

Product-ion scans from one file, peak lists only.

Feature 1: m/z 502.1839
450.178 (100), 451.181 (26), 452.184 (6)
